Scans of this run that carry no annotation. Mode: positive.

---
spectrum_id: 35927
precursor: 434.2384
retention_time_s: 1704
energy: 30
mz: [59.0604, 74.0965, 88.1121, 91.9105, 97.0649, 123.0800, 169.0864]
abundance: [3894, 9999, 9804, 3689, 7460, 3930, 5039]

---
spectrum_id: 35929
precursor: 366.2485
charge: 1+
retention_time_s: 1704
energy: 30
mz: [60.4306, 69.7987, 87.7253, 111.2538, 111.8057]
abundance: [9999, 9867, 8476, 9062, 8407]

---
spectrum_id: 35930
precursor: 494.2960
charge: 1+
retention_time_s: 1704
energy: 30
mz: [59.0597, 71.4417, 72.7312, 260.8585, 311.1744]
abundance: [9428, 7538, 9999, 8612, 7831]

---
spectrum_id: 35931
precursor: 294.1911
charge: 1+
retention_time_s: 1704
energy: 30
mz: [51.6802, 57.6301, 65.7044, 80.0199, 93.0731, 105.4173, 110.4345]
abundance: [9999, 8315, 8007, 8627, 8197, 9662, 7753]

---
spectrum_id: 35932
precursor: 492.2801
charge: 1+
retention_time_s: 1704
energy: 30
mz: [59.0605, 88.1119, 457.2162, 462.4014]
abundance: [8212, 9999, 4314, 4336]

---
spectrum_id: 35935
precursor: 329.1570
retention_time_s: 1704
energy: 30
mz: [51.5339, 51.6044, 63.7610, 76.7759, 102.9911, 110.2202, 169.1896]
abundance: [9359, 9999, 9550, 9306, 9462, 8642, 9730]

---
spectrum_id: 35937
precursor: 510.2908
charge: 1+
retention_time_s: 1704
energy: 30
mz: [169.1956, 290.8118, 480.2072, 501.2657]
abundance: [9740, 9174, 8925, 9999]

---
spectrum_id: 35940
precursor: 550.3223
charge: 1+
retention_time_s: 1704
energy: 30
mz: [91.1504, 93.5191, 120.3791]
abundance: [9130, 9999, 9335]

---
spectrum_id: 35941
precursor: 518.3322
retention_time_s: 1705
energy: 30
mz: [59.0606, 88.1123, 220.2420, 271.2889, 437.2811, 489.1651]
abundance: [6049, 9999, 4997, 5268, 6069, 6288]

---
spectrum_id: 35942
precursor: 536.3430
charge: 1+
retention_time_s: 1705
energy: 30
mz: [101.8633, 108.1389, 120.9927, 157.0357, 352.7327, 464.5586, 496.1172]
abundance: [9999, 9901, 9682, 9755, 9467, 9833, 8700]

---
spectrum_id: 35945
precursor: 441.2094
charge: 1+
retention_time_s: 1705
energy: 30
mz: [58.3563, 88.1231, 123.0420, 191.6137, 316.6566]
abundance: [8280, 8861, 9999, 7987, 8144]

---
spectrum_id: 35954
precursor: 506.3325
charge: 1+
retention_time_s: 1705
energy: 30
mz: [59.0602, 61.9428, 88.1122, 97.0646, 113.0599, 123.0808, 131.1466, 161.2092]
abundance: [6098, 4697, 9999, 5683, 5668, 7743, 4187, 4741]

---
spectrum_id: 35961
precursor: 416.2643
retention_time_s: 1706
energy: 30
mz: [63.7535, 88.1120, 115.6812, 306.5672]
abundance: [3405, 9999, 3462, 4399]

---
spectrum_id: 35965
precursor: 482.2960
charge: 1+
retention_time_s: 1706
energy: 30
mz: [66.0588, 152.0792, 267.9412, 341.2975, 434.3674]
abundance: [9057, 7397, 8217, 9999, 9716]

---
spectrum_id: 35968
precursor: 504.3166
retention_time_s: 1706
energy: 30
mz: [64.3028, 70.5513, 75.2645, 75.3811, 88.1121, 112.2209, 167.9695, 425.2840]
abundance: [3164, 2702, 2480, 2379, 9999, 2754, 2746, 2966]

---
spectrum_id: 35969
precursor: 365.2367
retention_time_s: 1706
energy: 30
mz: [51.4568, 55.6967, 86.1059, 104.9929, 120.4955, 121.2984, 303.6134]
abundance: [8319, 9257, 9315, 9999, 8149, 8920, 8554]

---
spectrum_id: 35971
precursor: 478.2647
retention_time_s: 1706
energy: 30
mz: [88.1121, 97.0643, 99.0441, 222.8156]
abundance: [9618, 7323, 9999, 6186]

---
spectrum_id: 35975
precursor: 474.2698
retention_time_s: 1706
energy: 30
mz: [88.1122, 176.7924, 178.2278, 241.9581]
abundance: [9999, 4050, 3960, 4636]

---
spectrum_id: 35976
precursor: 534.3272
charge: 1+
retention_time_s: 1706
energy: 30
mz: [140.1383, 242.2195, 388.4405, 404.0568]
abundance: [9462, 7856, 9838, 9999]

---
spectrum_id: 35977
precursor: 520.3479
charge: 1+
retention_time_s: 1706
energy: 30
mz: [63.9828, 88.1120, 97.0648, 123.9604, 258.9481, 418.0659]
abundance: [6313, 9999, 9857, 6474, 7494, 6313]

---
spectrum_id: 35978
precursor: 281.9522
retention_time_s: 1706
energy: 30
mz: [52.8308, 104.9922, 148.3999]
abundance: [2566, 9999, 2749]

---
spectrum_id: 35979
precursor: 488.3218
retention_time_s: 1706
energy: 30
mz: [60.9683, 88.1120, 300.9515, 303.0292]
abundance: [3879, 9999, 3952, 4116]

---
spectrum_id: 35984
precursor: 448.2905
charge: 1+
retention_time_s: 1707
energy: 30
mz: [74.0963, 88.1123, 99.0439, 296.3709]
abundance: [2127, 9999, 3711, 1925]

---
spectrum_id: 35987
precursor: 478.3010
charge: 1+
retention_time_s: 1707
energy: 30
mz: [97.0649, 99.0439, 115.1198, 156.0188, 359.9998, 434.3125]
abundance: [9999, 6708, 4419, 5009, 4448, 4323]

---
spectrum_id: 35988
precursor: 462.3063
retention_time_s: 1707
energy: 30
mz: [59.0604, 88.1121, 89.8869, 97.0648, 99.0440, 102.1277, 123.0809, 444.2860]
abundance: [3938, 9999, 2973, 3000, 4194, 3686, 3330, 3127]

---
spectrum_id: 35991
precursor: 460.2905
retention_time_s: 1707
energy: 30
mz: [88.1120, 128.9833, 288.8316, 320.0376]
abundance: [9999, 4528, 4394, 5380]

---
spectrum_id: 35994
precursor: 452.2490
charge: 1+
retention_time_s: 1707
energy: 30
mz: [52.5860, 66.9326, 100.8131, 103.3333, 130.5013, 299.2878]
abundance: [8925, 8520, 7987, 7895, 9999, 9110]

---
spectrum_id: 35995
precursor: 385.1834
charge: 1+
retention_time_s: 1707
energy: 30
mz: [88.1119, 97.0648, 109.0649, 357.3672, 362.1399]
abundance: [7402, 9999, 7499, 5952, 4990]

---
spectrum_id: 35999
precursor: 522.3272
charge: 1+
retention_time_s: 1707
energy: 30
mz: [88.1119, 97.0649, 99.0438, 115.0761, 123.0800, 212.9165]
abundance: [9999, 7035, 7704, 6254, 6445, 6406]

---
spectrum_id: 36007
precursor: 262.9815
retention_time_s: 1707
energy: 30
mz: [88.4659, 92.5174, 101.1620, 104.9921, 132.4035, 169.0863, 182.4854, 205.3148]
abundance: [1881, 2060, 1903, 9999, 2052, 2585, 2171, 2262]

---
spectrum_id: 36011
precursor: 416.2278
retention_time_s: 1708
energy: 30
mz: [64.2676, 74.0961, 88.1118, 116.7575, 146.0507]
abundance: [3093, 4216, 9999, 3476, 3066]

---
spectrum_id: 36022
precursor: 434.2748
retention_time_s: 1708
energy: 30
mz: [74.0963, 88.1118, 97.0645, 99.0442, 113.0607, 325.2037]
abundance: [7519, 9999, 6327, 6450, 5507, 5146]

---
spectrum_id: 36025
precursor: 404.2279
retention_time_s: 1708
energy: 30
mz: [51.2831, 58.0775, 77.5860, 88.1121, 88.3112]
abundance: [2983, 3318, 3132, 9999, 3025]

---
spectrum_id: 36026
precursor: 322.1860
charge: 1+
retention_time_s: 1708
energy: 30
mz: [54.8944, 60.8349, 64.1407, 66.6945, 82.5477, 99.4302, 111.0817, 125.6649, 262.8561]
abundance: [8525, 9535, 8637, 8905, 7411, 9091, 9999, 8539, 8227]

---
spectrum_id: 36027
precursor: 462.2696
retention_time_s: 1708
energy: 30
mz: [74.0966, 88.1120, 99.0440, 113.0588, 316.0679, 438.7596]
abundance: [5004, 9979, 9999, 5781, 4213, 4445]

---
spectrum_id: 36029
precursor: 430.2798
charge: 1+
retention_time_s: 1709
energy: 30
mz: [57.0335, 88.1119, 102.1276, 195.1680]
abundance: [3835, 9999, 4516, 3601]

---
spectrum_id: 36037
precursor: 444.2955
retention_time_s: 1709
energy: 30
mz: [88.1119, 114.9189, 117.0691, 158.0084]
abundance: [9999, 4633, 5947, 4379]

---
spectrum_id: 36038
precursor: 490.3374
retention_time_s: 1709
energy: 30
mz: [59.0604, 74.0964, 76.0963, 88.1120, 176.9552]
abundance: [5751, 4685, 3884, 9999, 3527]

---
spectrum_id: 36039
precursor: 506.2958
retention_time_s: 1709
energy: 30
mz: [88.1120, 97.0648, 99.0438, 182.1975]
abundance: [9999, 5263, 4218, 3547]

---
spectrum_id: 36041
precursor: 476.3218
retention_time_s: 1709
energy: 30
mz: [59.0604, 79.3120, 97.0643, 130.4519, 150.5666, 218.4030, 303.4909]
abundance: [9438, 9149, 9008, 8368, 9999, 7729, 8495]

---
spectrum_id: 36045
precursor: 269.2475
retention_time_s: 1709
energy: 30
mz: [81.0366, 104.9922, 111.9009, 165.0916, 253.1713]
abundance: [7616, 9999, 6874, 9633, 7861]

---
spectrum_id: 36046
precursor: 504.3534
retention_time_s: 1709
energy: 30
mz: [59.0603, 88.1121, 89.8772, 138.8416, 403.8063, 427.9236]
abundance: [4111, 9999, 3393, 3259, 3130, 4777]

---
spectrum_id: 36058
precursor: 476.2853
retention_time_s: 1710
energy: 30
mz: [52.7911, 96.4213, 190.3968, 223.6096]
abundance: [8476, 9999, 8451, 8959]

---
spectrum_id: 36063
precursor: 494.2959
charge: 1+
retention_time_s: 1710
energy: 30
mz: [89.3907, 97.0648, 341.4029, 369.7199]
abundance: [6952, 9999, 6440, 6381]

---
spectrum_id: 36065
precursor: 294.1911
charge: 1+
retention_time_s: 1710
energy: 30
mz: [152.8462, 183.9253]
abundance: [9999, 7836]

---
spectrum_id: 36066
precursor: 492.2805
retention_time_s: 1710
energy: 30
mz: [74.0966, 88.1115, 97.0646, 133.1176]
abundance: [5234, 9999, 6908, 5546]

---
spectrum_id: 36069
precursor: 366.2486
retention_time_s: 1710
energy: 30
mz: [56.7490, 56.7526, 57.0965, 63.8387, 81.4420, 89.1875, 106.1688, 179.1459, 264.0061, 352.9788]
abundance: [9872, 8461, 9438, 8700, 9882, 9735, 9999, 8476, 8515, 9281]

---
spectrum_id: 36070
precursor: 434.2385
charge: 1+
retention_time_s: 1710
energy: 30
mz: [59.0605, 61.0798, 74.0963, 88.1116, 97.0646, 184.8085, 330.9417]
abundance: [6572, 4233, 9481, 8651, 9999, 4262, 4897]

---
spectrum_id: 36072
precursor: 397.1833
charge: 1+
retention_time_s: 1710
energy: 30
mz: [50.9084, 59.0603, 204.0343, 220.2111, 309.9398]
abundance: [8930, 9584, 8925, 9999, 9564]

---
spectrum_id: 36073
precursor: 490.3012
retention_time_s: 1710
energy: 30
mz: [59.0602, 87.9437, 88.1123, 149.0564, 223.2128, 239.1446, 249.7281]
abundance: [8256, 5112, 9999, 5268, 5214, 5244, 5825]

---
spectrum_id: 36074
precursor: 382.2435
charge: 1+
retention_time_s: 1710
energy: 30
mz: [54.5088, 75.7622, 101.7204, 110.4637, 112.6775, 115.5544, 131.9582, 165.6569, 301.3083]
abundance: [9174, 8651, 9999, 8046, 7055, 7924, 8427, 7948, 8305]

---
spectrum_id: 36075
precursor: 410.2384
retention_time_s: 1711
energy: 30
mz: [84.8538, 88.1123, 92.2354, 177.3403, 307.4438, 380.7025]
abundance: [8114, 9062, 8842, 9999, 9979, 8271]

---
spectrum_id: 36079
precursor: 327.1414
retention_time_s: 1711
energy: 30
mz: [53.8531, 63.3206, 64.3512, 170.5732, 300.8765]
abundance: [9999, 8295, 8578, 9013, 9193]

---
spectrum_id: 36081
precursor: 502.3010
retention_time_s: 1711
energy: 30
mz: [59.0604, 88.1121, 318.2993, 382.2491]
abundance: [5239, 9999, 4477, 4694]

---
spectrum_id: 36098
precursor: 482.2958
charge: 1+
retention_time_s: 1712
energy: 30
mz: [71.0560, 114.0805, 198.0579, 292.8938, 434.7173]
abundance: [8354, 7987, 8529, 9999, 8837]

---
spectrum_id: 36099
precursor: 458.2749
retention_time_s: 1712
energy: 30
mz: [74.0968, 88.1120, 102.1280, 371.1484]
abundance: [4145, 9999, 5078, 3828]

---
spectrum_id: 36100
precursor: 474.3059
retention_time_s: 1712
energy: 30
mz: [59.0606, 88.1119, 93.0926, 98.0028, 146.9801, 170.0596]
abundance: [7924, 9999, 5449, 5947, 6327, 6093]

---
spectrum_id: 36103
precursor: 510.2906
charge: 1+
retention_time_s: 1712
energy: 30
mz: [63.2336, 69.0616, 71.7520, 84.3797, 124.5256, 153.5121, 199.1140, 199.5405, 209.6993, 290.9453]
abundance: [8202, 8871, 8061, 9013, 9965, 8344, 9999, 8256, 8476, 8622]

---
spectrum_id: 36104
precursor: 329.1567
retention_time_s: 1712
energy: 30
mz: [139.9950, 183.0626, 255.1197, 268.7857]
abundance: [7197, 6699, 9999, 6821]

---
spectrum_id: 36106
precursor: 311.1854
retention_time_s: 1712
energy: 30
mz: [62.2401, 69.3487, 69.9528, 118.3051, 157.5845]
abundance: [7099, 9999, 8832, 8485, 8056]

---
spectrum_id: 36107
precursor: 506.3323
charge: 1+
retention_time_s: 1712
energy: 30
mz: [74.0964, 88.1121, 97.0648, 101.0594, 111.8750, 367.0770]
abundance: [5829, 9999, 4738, 4585, 3457, 3723]

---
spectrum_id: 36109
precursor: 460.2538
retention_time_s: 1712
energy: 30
mz: [88.1120, 119.0858, 144.0215, 221.0724, 367.7466]
abundance: [9999, 6786, 6313, 5649, 5097]

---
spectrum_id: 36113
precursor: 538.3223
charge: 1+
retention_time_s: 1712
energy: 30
mz: [75.0844, 123.0800, 291.1213, 375.6755, 481.2508]
abundance: [9999, 8144, 7987, 9491, 9296]

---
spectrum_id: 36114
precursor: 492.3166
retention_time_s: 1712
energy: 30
mz: [55.9783, 74.0965, 88.1120, 123.0805, 261.0461]
abundance: [6454, 9999, 9926, 9779, 8544]

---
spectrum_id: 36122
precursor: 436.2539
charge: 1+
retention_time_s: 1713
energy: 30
mz: [62.9791, 63.9175, 66.9256, 77.8837, 99.0431, 150.1390, 253.8838]
abundance: [8769, 7333, 7861, 7797, 8759, 8691, 9999]

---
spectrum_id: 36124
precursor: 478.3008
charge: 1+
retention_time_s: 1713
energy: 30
mz: [88.1118, 97.0649, 113.0598, 123.0814]
abundance: [8886, 9999, 7338, 8027]

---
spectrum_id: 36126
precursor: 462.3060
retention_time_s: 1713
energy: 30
mz: [59.0603, 88.1121, 97.0647, 99.0442, 162.8525, 411.0171]
abundance: [3501, 9999, 4445, 4570, 2612, 2671]

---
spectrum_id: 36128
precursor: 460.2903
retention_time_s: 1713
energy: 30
mz: [66.4400, 73.2670, 88.1119, 98.5306, 118.4235, 119.0851, 255.6962, 270.3123]
abundance: [6147, 5981, 9999, 7060, 5483, 6039, 6996, 6537]

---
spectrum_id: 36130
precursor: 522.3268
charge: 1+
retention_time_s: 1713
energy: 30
mz: [99.0433, 101.0600, 119.0681, 132.0744]
abundance: [9999, 7187, 5449, 6201]

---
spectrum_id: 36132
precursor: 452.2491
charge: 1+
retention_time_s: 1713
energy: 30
mz: [57.6557, 80.4435, 138.7586, 140.8884, 154.0732, 217.3455]
abundance: [9999, 9818, 9462, 9086, 9311, 9999]

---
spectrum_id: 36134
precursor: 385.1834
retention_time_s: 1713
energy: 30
mz: [86.0694, 88.1117, 97.0646, 104.9347, 120.1434, 123.0409, 129.9830, 137.0579]
abundance: [6096, 7490, 9999, 6204, 6122, 7139, 5954, 6890]

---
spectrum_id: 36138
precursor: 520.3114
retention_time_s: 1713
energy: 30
mz: [73.0062, 88.1122, 99.0439, 102.1277, 135.8919, 147.1362, 181.2167, 229.0522]
abundance: [6601, 9999, 7641, 8695, 6679, 7968, 7441, 6122]

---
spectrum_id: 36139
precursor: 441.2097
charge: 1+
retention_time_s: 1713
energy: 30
mz: [59.0598, 142.6353, 149.9378, 180.4826]
abundance: [9491, 9999, 8734, 9916]

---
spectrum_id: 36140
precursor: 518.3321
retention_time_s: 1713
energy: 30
mz: [56.2511, 74.5276, 76.4334, 80.0061, 85.2652, 88.1118, 102.1281, 113.6637, 173.3797]
abundance: [7778, 6791, 7778, 6225, 6020, 9999, 8241, 7211, 6181]

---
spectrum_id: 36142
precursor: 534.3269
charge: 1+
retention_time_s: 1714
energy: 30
mz: [88.1120, 228.7785, 348.0627, 439.0146]
abundance: [9999, 8798, 7987, 7114]

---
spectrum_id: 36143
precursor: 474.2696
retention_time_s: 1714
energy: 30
mz: [74.0965, 80.0182, 88.1121, 442.3243]
abundance: [4890, 3820, 9999, 4013]

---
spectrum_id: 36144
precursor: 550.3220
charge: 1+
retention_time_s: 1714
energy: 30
mz: [60.3818, 85.8854, 101.7395, 103.6647, 114.6678, 116.9876, 144.7549, 205.6352, 228.3090, 342.7023]
abundance: [7773, 9999, 8212, 8832, 7983, 8529, 8188, 8002, 7577, 8734]

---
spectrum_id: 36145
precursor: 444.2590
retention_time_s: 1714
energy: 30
mz: [85.2903, 88.1120, 102.1282, 119.6460]
abundance: [5117, 9999, 6952, 4626]

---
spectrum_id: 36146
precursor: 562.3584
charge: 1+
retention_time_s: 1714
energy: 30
mz: [71.8952, 99.0444, 123.0810, 253.2305, 310.3376, 560.0869]
abundance: [7153, 7192, 9999, 6576, 7114, 6254]

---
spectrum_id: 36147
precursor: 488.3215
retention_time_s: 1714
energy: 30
mz: [72.0764, 88.1119, 128.9274, 135.8962, 138.8192, 176.0601, 203.0699, 353.4079]
abundance: [4038, 9999, 4191, 4370, 4604, 4404, 4585, 4091]

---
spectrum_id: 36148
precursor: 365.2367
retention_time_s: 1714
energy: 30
mz: [54.9022, 59.0603, 66.0141, 139.9159, 221.1304, 222.9313, 283.2991]
abundance: [8539, 9999, 9174, 8476, 8920, 7734, 9018]

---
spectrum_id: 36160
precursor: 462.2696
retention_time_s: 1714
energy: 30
mz: [73.9210, 74.9790, 88.1121, 97.0646, 123.0803, 358.2573]
abundance: [3752, 4912, 9999, 8857, 4809, 4965]

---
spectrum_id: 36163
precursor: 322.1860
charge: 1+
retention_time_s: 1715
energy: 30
mz: [78.0803, 85.0643, 90.0965, 99.0443, 128.0201]
abundance: [5976, 7533, 6928, 9999, 6367]

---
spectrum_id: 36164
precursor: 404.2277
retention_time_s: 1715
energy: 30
mz: [88.1121, 113.0595, 123.0811, 151.0396, 231.7532, 283.7547]
abundance: [9999, 4606, 4079, 3235, 3564, 3398]

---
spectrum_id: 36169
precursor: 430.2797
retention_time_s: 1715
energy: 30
mz: [62.6217, 64.4502, 88.1120, 118.5485, 155.7277, 160.5588, 186.1219]
abundance: [2937, 2744, 9999, 2900, 3110, 3383, 2849]

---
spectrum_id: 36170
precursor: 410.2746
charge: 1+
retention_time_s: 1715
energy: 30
mz: [72.8613, 75.7970, 124.7456, 147.5837, 182.6698, 241.5160]
abundance: [9999, 7875, 8783, 8500, 9145, 8266]

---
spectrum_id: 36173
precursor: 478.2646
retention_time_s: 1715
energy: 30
mz: [63.0324, 88.1125, 99.0440, 119.1014, 137.8710]
abundance: [4362, 5869, 9999, 5434, 5019]

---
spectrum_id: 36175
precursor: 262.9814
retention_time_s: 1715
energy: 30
mz: [51.1507, 51.3868, 79.8183, 84.3691, 104.9922]
abundance: [2115, 2273, 2324, 2340, 9999]

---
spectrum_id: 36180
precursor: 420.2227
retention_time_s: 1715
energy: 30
mz: [59.0603, 61.0294, 97.0648, 115.0473, 373.0416]
abundance: [8803, 7729, 9999, 9062, 9594]

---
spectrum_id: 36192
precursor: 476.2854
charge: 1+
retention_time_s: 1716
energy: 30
mz: [51.0342, 88.1117, 97.0373, 99.0437]
abundance: [9999, 9643, 9071, 8202]

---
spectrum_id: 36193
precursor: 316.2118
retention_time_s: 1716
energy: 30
mz: [88.1123, 111.0444, 193.1222, 218.2605, 292.9494, 316.2136]
abundance: [6337, 8124, 9999, 5546, 6835, 6025]

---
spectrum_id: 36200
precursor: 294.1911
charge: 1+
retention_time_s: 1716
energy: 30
mz: [59.4821, 75.3488, 77.0388, 79.5140, 156.0336, 211.1130]
abundance: [8734, 9999, 8642, 9818, 9311, 7392]

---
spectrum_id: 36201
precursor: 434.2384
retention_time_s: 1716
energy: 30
mz: [59.0602, 74.0963, 88.1121, 97.0647, 113.0594, 123.0805, 168.1148]
abundance: [5576, 9091, 8974, 9355, 5576, 9999, 4702]

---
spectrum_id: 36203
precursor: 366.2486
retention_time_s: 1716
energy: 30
mz: [75.1928, 77.2848, 124.1420, 141.9257, 156.8696, 208.6801]
abundance: [8578, 8730, 8798, 9481, 8876, 9999]

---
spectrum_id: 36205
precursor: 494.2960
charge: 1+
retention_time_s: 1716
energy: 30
mz: [72.3792, 99.0446, 107.7355, 346.6869, 368.8225]
abundance: [9106, 9501, 9623, 9555, 9999]

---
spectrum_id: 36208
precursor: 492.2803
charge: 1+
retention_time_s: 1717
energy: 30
mz: [59.0604, 74.0961, 99.0439, 150.9798, 202.1266, 223.9071, 447.7211]
abundance: [9999, 6450, 7446, 6205, 6825, 7431, 6357]

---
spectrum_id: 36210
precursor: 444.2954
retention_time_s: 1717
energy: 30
mz: [59.0603, 88.1120, 251.7351, 261.1766, 272.8401]
abundance: [4094, 9999, 4333, 4499, 4340]

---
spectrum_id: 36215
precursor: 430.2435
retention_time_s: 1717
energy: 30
mz: [57.2796, 88.1120, 89.2443, 190.0792, 368.1377]
abundance: [4592, 9999, 4589, 4314, 4963]

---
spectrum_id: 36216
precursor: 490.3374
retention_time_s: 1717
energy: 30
mz: [59.0604, 78.9566, 88.1122, 211.0908, 252.8338, 329.0620]
abundance: [5600, 3181, 9999, 3120, 3176, 2968]

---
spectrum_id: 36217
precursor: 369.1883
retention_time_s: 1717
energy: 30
mz: [119.0840, 209.0774, 280.1580, 341.1570]
abundance: [8935, 9999, 8612, 9569]

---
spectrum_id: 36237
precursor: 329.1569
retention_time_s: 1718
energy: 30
mz: [54.4022, 61.5184, 62.3267, 71.4567, 84.3179, 93.1700, 220.3929]
abundance: [8774, 8056, 7856, 8070, 9608, 8734, 9999]

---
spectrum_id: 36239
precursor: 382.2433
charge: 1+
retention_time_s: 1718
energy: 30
mz: [50.5358, 82.6802, 97.0647, 112.4540, 122.7721, 281.2085]
abundance: [9799, 9716, 9823, 9496, 9999, 9999]

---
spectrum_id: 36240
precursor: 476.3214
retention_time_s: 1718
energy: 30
mz: [59.0606, 88.1118, 95.8580, 99.0441, 138.0007, 226.0513, 413.3578]
abundance: [9999, 7250, 6572, 9818, 5517, 6249, 7392]

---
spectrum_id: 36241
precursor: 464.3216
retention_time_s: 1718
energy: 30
mz: [54.7745, 64.3300, 102.1271, 117.5219, 153.6941, 341.9155]
abundance: [8266, 8363, 9999, 8437, 9774, 8520]

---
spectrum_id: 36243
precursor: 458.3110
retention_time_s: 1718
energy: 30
mz: [88.1119, 91.0721, 145.1236, 283.3482, 453.2982]
abundance: [9999, 6088, 7289, 6313, 6625]

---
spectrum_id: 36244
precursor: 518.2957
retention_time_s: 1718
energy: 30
mz: [90.3338, 98.1178, 106.5973, 123.0424, 415.5204]
abundance: [9999, 7963, 9291, 8705, 8564]

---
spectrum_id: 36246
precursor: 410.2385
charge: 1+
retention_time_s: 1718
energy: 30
mz: [88.1121, 99.0452, 136.9286, 169.0561, 299.7430, 305.0569, 359.4253, 372.7763]
abundance: [8588, 8759, 8129, 8632, 8334, 9999, 7665, 8193]

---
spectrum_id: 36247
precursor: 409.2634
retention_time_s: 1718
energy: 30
mz: [59.1162, 73.2142, 97.6779, 169.4477]
abundance: [9257, 7738, 9818, 9999]

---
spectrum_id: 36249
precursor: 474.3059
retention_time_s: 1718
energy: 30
mz: [88.1119, 99.0443, 296.2105, 312.6753, 410.4817]
abundance: [9999, 5932, 5478, 4941, 5541]

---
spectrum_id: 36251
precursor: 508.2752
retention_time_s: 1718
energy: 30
mz: [64.5002, 76.4327, 88.1119, 197.5879, 415.2972, 431.3505]
abundance: [6088, 6567, 9999, 6020, 6269, 6664]

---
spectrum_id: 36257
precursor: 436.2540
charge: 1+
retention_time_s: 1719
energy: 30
mz: [50.9572, 112.1102, 123.0804, 154.1609, 156.0965, 216.0507, 265.9723]
abundance: [7846, 8300, 9999, 8027, 7939, 8041, 8119]

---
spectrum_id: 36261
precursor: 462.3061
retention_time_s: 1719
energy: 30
mz: [59.0605, 88.1118, 97.0646, 99.0444, 102.1277, 157.0865, 192.8166]
abundance: [5742, 9999, 7909, 8285, 8637, 6650, 7118]

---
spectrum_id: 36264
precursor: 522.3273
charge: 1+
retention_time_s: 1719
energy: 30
mz: [97.0644, 105.9656, 113.9722, 489.1657]
abundance: [9999, 7411, 7074, 8388]

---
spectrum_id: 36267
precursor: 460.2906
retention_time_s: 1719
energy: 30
mz: [59.0601, 78.0101, 88.1121, 102.1278]
abundance: [8715, 4497, 9999, 8149]

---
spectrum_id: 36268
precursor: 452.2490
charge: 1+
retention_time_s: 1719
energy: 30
mz: [100.8304, 107.9782, 110.6410, 121.9804, 201.6417, 217.5265, 305.2559]
abundance: [9096, 9154, 8178, 9818, 8866, 9999, 8847]

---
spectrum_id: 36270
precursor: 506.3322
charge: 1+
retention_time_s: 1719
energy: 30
mz: [88.1119, 97.0648, 99.0440, 115.0762, 123.0802, 504.0841]
abundance: [9999, 4113, 7538, 4118, 3801, 4323]

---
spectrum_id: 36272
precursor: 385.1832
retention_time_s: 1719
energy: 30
mz: [88.1120, 109.0644, 123.0420, 137.0582]
abundance: [9251, 9128, 8785, 9999]

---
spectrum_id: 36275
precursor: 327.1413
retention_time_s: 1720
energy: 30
mz: [54.4870, 55.1515, 55.6675, 123.0426]
abundance: [5375, 6103, 6108, 9999]

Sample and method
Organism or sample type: Caenorhabditis elegans
Mass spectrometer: Thermo Orbitrap ID-X Tribrid
Material: whole worms (day 1 adults)
Medium: NGM plates with OP50, 51 mM NaCl
Method: positive mode lipidomics, C18
Genotype: osm-8(dr170) mutant
Time: day 1 adult
This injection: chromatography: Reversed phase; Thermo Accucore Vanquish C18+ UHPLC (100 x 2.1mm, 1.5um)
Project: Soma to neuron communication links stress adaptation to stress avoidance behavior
